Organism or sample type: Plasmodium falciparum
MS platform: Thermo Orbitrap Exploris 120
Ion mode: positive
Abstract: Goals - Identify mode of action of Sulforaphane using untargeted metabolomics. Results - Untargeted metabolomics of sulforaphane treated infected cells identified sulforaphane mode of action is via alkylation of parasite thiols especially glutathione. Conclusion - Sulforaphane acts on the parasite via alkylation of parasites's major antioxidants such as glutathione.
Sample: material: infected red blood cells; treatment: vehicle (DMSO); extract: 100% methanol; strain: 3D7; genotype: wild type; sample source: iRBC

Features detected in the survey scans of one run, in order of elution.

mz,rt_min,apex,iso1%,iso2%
229.199,3.17,1.0e6,-,-
685.544,3.17,9.7e5,-,-
693.636,3.17,9.6e5,-,-
427.361,3.17,7.3e5,-,-
697.939,3.17,7.2e5,-,-
748.529,3.17,5.4e5,-,-
671.423,3.17,5.0e5,-,-
81.842,3.17,4.6e5,-,-
710.002,3.19,1.1e6,-,-
441.271,3.19,7.5e5,-,-
777.611,3.19,7.5e5,-,-
133.086,3.19,7.0e5,-,-
424.342,3.19,5.9e5,-,-
402.268,3.19,5.4e5,-,-
676.026,3.20,1.8e6,-,-
640.705,3.20,1.2e6,-,-
252.189,3.20,9.4e5,-,-
760.500,3.20,7.1e5,-,-
354.337,3.20,6.0e5,-,-
668.514,3.20,5.7e5,-,-
84.845,3.20,4.6e5,-,-
522.356,3.22,1.4e6,29,-
685.132,3.22,1.4e6,-,-
636.312,3.22,1.3e6,-,-
689.536,3.22,8.4e5,-,-
760.657,3.22,7.6e5,-,-
672.242,3.22,5.7e5,-,-
676.330,3.23,1.5e6,-,-
636.221,3.23,1.1e6,-,-
309.227,3.23,1.0e6,-,-
666.086,3.23,9.0e5,-,-
663.319,3.23,6.3e5,-,-
739.241,3.23,5.7e5,-,-
721.594,3.23,4.7e5,-,-
628.306,3.25,1.1e6,-,-
690.545,3.25,9.0e5,-,-
754.140,3.25,8.0e5,-,-
777.562,3.25,5.7e5,-,-
698.542,3.25,5.4e5,-,-
760.479,3.25,5.4e5,-,-
702.342,3.25,5.2e5,-,-
684.707,3.25,4.6e5,-,-
480.345,3.26,2.1e6,30,-
640.905,3.26,1.4e6,-,-
640.223,3.26,1.3e6,-,-
676.127,3.26,1.1e6,-,-
214.180,3.26,1.1e6,-,-
663.220,3.26,8.3e5,-,-
329.150,3.26,6.1e5,-,-
89.060,3.26,5.9e5,-,-
675.871,3.26,5.3e5,-,-
83.064,3.26,3.9e5,-,-
276.196,3.26,3.5e5,-,-
426.358,3.28,2.3e6,-,-
254.102,3.28,9.4e5,-,-
508.376,3.28,7.6e5,-,-
494.361,3.28,5.8e5,-,-
383.218,3.28,5.0e5,-,-
640.589,3.30,1.3e6,-,-
698.140,3.30,1.2e6,-,-
664.329,3.30,9.1e5,-,-
133.086,3.30,7.3e5,-,-
510.392,3.30,6.8e5,-,-
88.076,3.30,5.4e5,-,-
482.361,3.31,1.2e6,-,-
649.911,3.31,1.2e6,-,-
216.196,3.31,9.1e5,-,-
664.420,3.31,8.8e5,-,-
698.339,3.31,7.8e5,-,-
466.329,3.33,2.0e6,-,-
497.343,3.33,8.8e5,-,-
796.622,3.33,7.0e5,-,-
744.356,3.33,4.9e5,-,-
468.345,3.33,4.9e5,-,-
84.845,3.33,4.5e5,-,-
671.723,3.34,1.2e6,-,-
671.826,3.34,1.0e6,-,-
676.227,3.34,9.9e5,-,-
240.087,3.34,9.1e5,-,-
300.108,3.34,9.1e5,-,-
695.551,3.34,7.7e5,-,-
452.314,3.34,7.5e5,-,-
761.647,3.34,6.5e5,-,-
476.307,3.34,6.2e5,-,-
623.496,3.34,6.2e5,-,-
769.592,3.34,4.8e5,-,-
75.613,3.36,1.7e6,-,-
333.145,3.36,1.2e6,-,-
343.296,3.36,1.1e6,-,-
301.118,3.36,1.1e6,-,-
649.710,3.36,1.0e6,-,-
592.345,3.36,9.1e5,-,-
695.662,3.36,7.4e5,-,-
649.510,3.36,4.9e5,-,-
315.134,3.37,2.1e6,-,-
680.429,3.37,1.9e6,-,-
410.240,3.37,1.9e6,-,-
212.165,3.37,1.8e6,-,-
193.143,3.37,1.5e6,-,-
432.280,3.37,9.7e5,-,-
245.186,3.37,8.9e5,-,-
223.154,3.37,8.3e5,-,-
730.594,3.37,6.1e5,-,-
196.097,3.37,5.3e5,-,-
653.913,3.37,5.1e5,-,-
172.133,3.37,4.5e5,-,-
759.224,3.37,3.6e5,-,-
500.272,3.39,1.7e6,-,-
227.677,3.39,1.7e6,-,-
526.373,3.39,1.5e6,50,-
475.326,3.39,1.4e6,-,-
825.570,3.39,1.4e6,-,-
231.170,3.39,1.3e6,-,-
598.418,3.39,1.3e6,-,-
244.118,3.39,1.2e6,-,-
371.265,3.40,2.0e6,-,-
395.215,3.40,1.8e6,-,-
375.155,3.40,1.6e6,-,-
203.086,3.40,1.5e6,-,-
456.246,3.40,1.4e6,-,-
383.296,3.40,1.2e6,-,-
393.166,3.40,1.1e6,-,-
258.097,3.40,9.4e5,-,-
259.165,3.40,8.7e5,-,-
627.335,3.40,8.7e5,-,-
212.092,3.42,1.4e6,-,-
195.123,3.42,1.2e6,-,-
300.290,3.42,8.8e5,-,-
209.165,3.42,4.9e5,-,-
308.568,3.43,7.4e5,-,-
228.173,3.43,4.3e5,-,-
419.214,3.43,3.9e5,-,-
761.529,3.45,7.8e5,-,-
814.559,3.45,6.3e5,-,-
766.559,3.45,6.2e5,-,-
520.509,3.45,5.1e5,-,-
113.107,3.45,4.7e5,-,-
823.605,3.45,4.3e5,-,-
247.166,3.45,3.6e5,-,-
754.570,3.46,6.6e5,-,-
748.529,3.46,5.7e5,-,-
229.199,3.46,3.3e5,-,-
132.102,3.46,3.2e5,-,-
84.062,3.46,3.0e5,-,-
78.505,3.46,2.9e5,-,-
198.076,3.48,1.1e6,-,-
350.268,3.48,9.8e5,-,-
338.342,3.48,9.2e5,-,-
693.526,3.48,7.0e5,-,-
131.118,3.48,3.0e5,-,-
348.773,3.49,2.0e6,-,-
728.524,3.49,5.3e5,-,-
539.523,3.49,4.5e5,-,-
447.383,3.49,3.8e5,-,-
82.505,3.49,2.9e5,-,-
788.567,3.51,1.1e6,-,-
612.182,3.51,6.4e5,-,-
809.654,3.51,4.3e5,-,-
269.129,3.51,3.4e5,-,-
87.177,3.52,1.7e6,-,-
776.559,3.52,1.5e6,-,-
761.542,3.52,1.4e6,23,-
758.525,3.52,5.1e5,-,-
756.590,3.52,4.6e5,-,-
717.563,3.52,4.1e5,-,-
797.625,3.52,4.0e5,-,-
85.395,3.52,3.7e5,-,-
227.168,3.52,3.4e5,-,-
787.557,3.52,3.3e5,-,-
222.112,3.52,2.5e5,-,-
128.071,3.54,6.1e5,-,-
186.124,3.54,5.8e5,-,-
297.156,3.54,5.2e5,-,-
230.102,3.54,3.7e5,-,-
770.605,3.55,8.5e5,-,-
203.139,3.55,7.9e5,-,-
389.812,3.55,5.9e5,-,-
383.331,3.55,5.3e5,-,-
190.148,3.55,3.5e5,-,-
370.355,3.57,1.8e6,18,-
84.398,3.57,1.7e6,-,-
760.526,3.57,1.2e6,-,-
734.527,3.57,8.9e5,-,-
178.144,3.57,6.5e5,-,-
761.518,3.57,6.1e5,-,-
632.525,3.57,5.7e5,-,-
684.556,3.57,4.0e5,-,-
79.614,3.57,3.8e5,-,-
729.527,3.57,3.7e5,-,-
90.291,3.57,3.5e5,-,-
90.179,3.57,3.4e5,-,-
315.134,3.57,3.3e5,-,-
85.172,3.57,2.8e5,-,-
658.541,3.58,7.3e5,-,-
755.542,3.58,5.1e5,-,-
880.592,3.58,4.4e5,-,-
245.150,3.58,3.4e5,-,-
123.055,3.58,2.9e5,-,-
354.337,3.58,2.9e5,-,-
810.653,3.58,2.7e5,-,-
761.635,3.60,1.3e6,-,-
214.091,3.60,1.2e6,-,-
635.544,3.60,8.8e5,-,-
414.235,3.60,7.2e5,-,-
680.480,3.60,5.2e5,-,-
402.268,3.60,4.3e5,-,-
865.579,3.60,2.5e5,-,-
747.607,3.61,1.3e6,-,-
81.842,3.61,4.9e5,-,-
738.582,3.61,4.8e5,-,-
269.128,3.61,4.0e5,-,-
1030.806,3.61,3.4e5,-,-
760.695,3.61,3.2e5,-,-
633.528,3.61,3.1e5,-,-
610.541,3.63,1.6e6,-,-
87.177,3.63,1.6e6,-,-
794.607,3.63,6.9e5,60,-
777.563,3.63,6.9e5,-,-
79.950,3.63,5.8e5,-,-
83.064,3.63,4.6e5,-,-
740.555,3.63,2.4e5,-,-
356.352,3.64,4.2e5,-,-
824.616,3.64,4.0e5,-,-
81.507,3.64,4.0e5,-,-
146.118,3.64,3.4e5,-,-
752.526,3.64,2.8e5,-,-
616.177,3.64,2.8e5,-,-
767.563,3.64,2.3e5,-,-
661.559,3.66,1.1e6,-,-
687.576,3.66,5.2e5,-,-
971.673,3.66,4.2e5,-,-
194.118,3.66,3.0e5,-,-
634.541,3.67,2.0e6,-,-
788.668,3.67,1.9e6,-,-
82.953,3.67,1.1e6,-,-
359.371,3.67,5.3e5,-,-
145.097,3.67,4.3e5,-,-
734.515,3.67,3.6e5,-,-
870.754,3.67,3.5e5,-,-
361.140,3.67,2.9e5,-,-
230.102,3.67,2.6e5,-,-
330.337,3.69,5.2e5,-,-
604.538,3.69,2.8e5,-,-
650.634,3.69,2.7e5,-,-
145.134,3.69,2.4e5,-,-
750.592,3.70,9.7e5,-,-
166.086,3.70,6.1e5,-,-
786.553,3.70,5.9e5,-,-
840.575,3.70,5.4e5,-,-
814.631,3.72,2.1e6,-,-
760.500,3.72,5.5e5,-,-
611.544,3.73,6.7e5,-,-
760.656,3.73,6.2e5,-,-
358.368,3.75,2.0e6,-,-
87.512,3.75,1.9e6,-,-
79.838,3.75,1.5e6,-,-
761.542,3.75,1.2e6,-,-
720.588,3.75,1.1e6,-,-
777.618,3.75,6.7e5,-,-
166.089,3.75,5.7e5,-,-
704.560,3.75,3.1e5,-,-
190.147,3.75,2.7e5,-,-
452.322,3.76,6.7e5,-,-
86.179,3.76,4.7e5,-,-
83.177,3.76,3.1e5,-,-
92.958,3.76,2.8e5,-,-
783.637,3.76,2.5e5,-,-
117.139,3.78,2.1e6,-,-
761.635,3.78,1.2e6,-,-
86.067,3.78,1.1e6,-,-
659.544,3.78,4.2e5,-,-
608.525,3.78,3.5e5,-,-
663.454,3.78,3.1e5,-,-
104.071,3.80,9.1e5,-,-
841.577,3.80,3.9e5,-,-
760.669,3.81,4.4e5,-,-
199.181,3.81,3.6e5,-,-
213.095,3.81,3.6e5,-,-
815.563,3.81,3.0e5,-,-
461.857,3.81,2.4e5,-,-
213.098,3.83,2.1e6,-,-
471.354,3.83,2.0e6,-,-
89.071,3.83,4.0e5,-,-
687.200,3.83,3.2e5,-,-
760.427,3.83,2.5e5,-,-
754.574,3.84,6.8e5,77,-
578.522,3.84,4.6e5,-,-
172.116,3.84,3.2e5,-,-
786.527,3.84,2.8e5,-,-
90.634,3.84,2.5e5,-,-
569.570,3.84,2.1e5,-,-
734.625,3.86,7.8e5,-,-
733.591,3.86,2.7e5,-,-
566.551,3.87,3.7e5,-,-
605.550,3.89,8.3e5,-,-
761.647,3.89,6.0e5,-,-
313.274,3.89,3.0e5,-,-
183.160,3.89,2.7e5,-,-
84.733,3.90,2.1e6,-,-
613.560,3.90,2.0e6,25,-
229.155,3.90,2.5e5,-,-
365.207,3.90,2.3e5,-,-
637.560,3.92,1.6e6,-,-
472.358,3.92,7.3e5,-,-
801.619,3.92,7.1e5,-,-
90.067,3.92,6.1e5,-,-
194.085,3.92,5.2e5,-,-
624.236,3.93,5.3e5,-,-
650.634,3.93,3.4e5,-,-
224.128,3.95,8.7e5,-,-
703.546,3.95,4.5e5,-,-
782.605,3.95,4.5e5,-,-
207.124,3.95,3.6e5,-,-
106.086,3.95,3.6e5,-,-
288.093,3.95,3.4e5,-,-
87.512,3.96,1.8e6,-,-
778.575,3.96,1.7e6,48,-
800.617,3.96,1.3e6,-,-
87.177,3.96,1.1e6,-,-
758.606,3.96,1.1e6,-,-
82.953,3.96,1.1e6,-,-
190.148,3.96,3.1e5,-,-
461.857,3.96,2.7e5,-,-
86.067,3.98,1.0e6,-,-
663.575,3.98,9.1e5,-,-
773.626,3.98,6.3e5,-,-
734.613,3.98,5.8e5,-,-
82.729,3.98,4.9e5,-,-
751.596,3.98,2.6e5,-,-
748.619,3.99,1.1e6,-,-
90.291,3.99,3.9e5,-,-
814.558,3.99,3.8e5,-,-
90.634,3.99,3.4e5,-,-
833.588,3.99,3.2e5,-,-
766.559,3.99,2.7e5,-,-
761.542,4.01,1.3e6,-,-
777.618,4.01,9.1e5,-,-
884.612,4.01,2.8e5,-,-
530.282,4.01,2.7e5,-,-
538.163,4.01,2.5e5,-,-
719.577,4.02,5.4e5,-,-
83.177,4.02,3.0e5,-,-
297.156,4.02,2.3e5,-,-
80.062,4.02,2.2e5,-,-
689.592,4.04,6.6e5,-,-
757.595,4.04,2.9e5,-,-
214.099,4.04,2.7e5,-,-
795.610,4.04,2.6e5,-,-
762.650,4.04,2.4e5,-,-
786.538,4.04,2.3e5,-,-
151.096,4.05,9.5e5,-,-
112.087,4.05,8.0e5,-,-
760.475,4.05,4.0e5,-,-
895.757,4.05,3.5e5,-,-
699.257,4.05,2.7e5,-,-
760.526,4.07,9.4e5,-,-
718.594,4.07,3.9e5,-,-
604.539,4.07,3.6e5,-,-
285.241,4.07,3.1e5,-,-
341.305,4.07,2.3e5,-,-
789.581,4.08,4.2e5,-,-
728.523,4.08,2.6e5,-,-
972.675,4.08,2.5e5,-,-
118.086,4.10,1.6e6,-,-
87.177,4.10,9.1e5,-,-
865.579,4.10,3.5e5,-,-
760.707,4.10,2.6e5,-,-
538.163,4.10,2.5e5,-,-
72.081,4.12,1.6e6,-,-
168.123,4.12,3.3e5,-,-
174.128,4.12,3.0e5,-,-
343.198,4.15,4.3e5,-,-
90.634,4.15,4.1e5,-,-
946.785,4.15,3.5e5,-,-
829.715,4.15,3.1e5,-,-
760.657,4.16,5.8e5,-,-
90.522,4.16,5.8e5,-,-
440.251,4.16,2.9e5,-,-
783.607,4.16,2.7e5,-,-
616.177,4.16,2.6e5,-,-
793.639,4.16,2.3e5,-,-
758.626,4.16,2.2e5,-,-
777.621,4.18,8.7e5,-,-
760.513,4.18,7.0e5,-,-
721.594,4.18,5.4e5,-,-
634.613,4.18,3.9e5,-,-
625.237,4.18,2.4e5,-,-
383.331,4.19,3.0e5,-,-
206.139,4.19,2.3e5,-,-
768.590,4.21,4.2e5,-,-
734.612,4.22,5.0e5,-,-
814.558,4.24,4.3e5,-,-
759.609,4.24,4.0e5,-,-
760.621,4.25,1.5e6,-,-
772.621,4.25,1.3e6,-,-
620.598,4.25,4.5e5,-,-
687.200,4.25,2.8e5,-,-
86.060,4.25,2.6e5,-,-
190.148,4.25,2.6e5,-,-
577.519,4.27,9.4e5,-,-
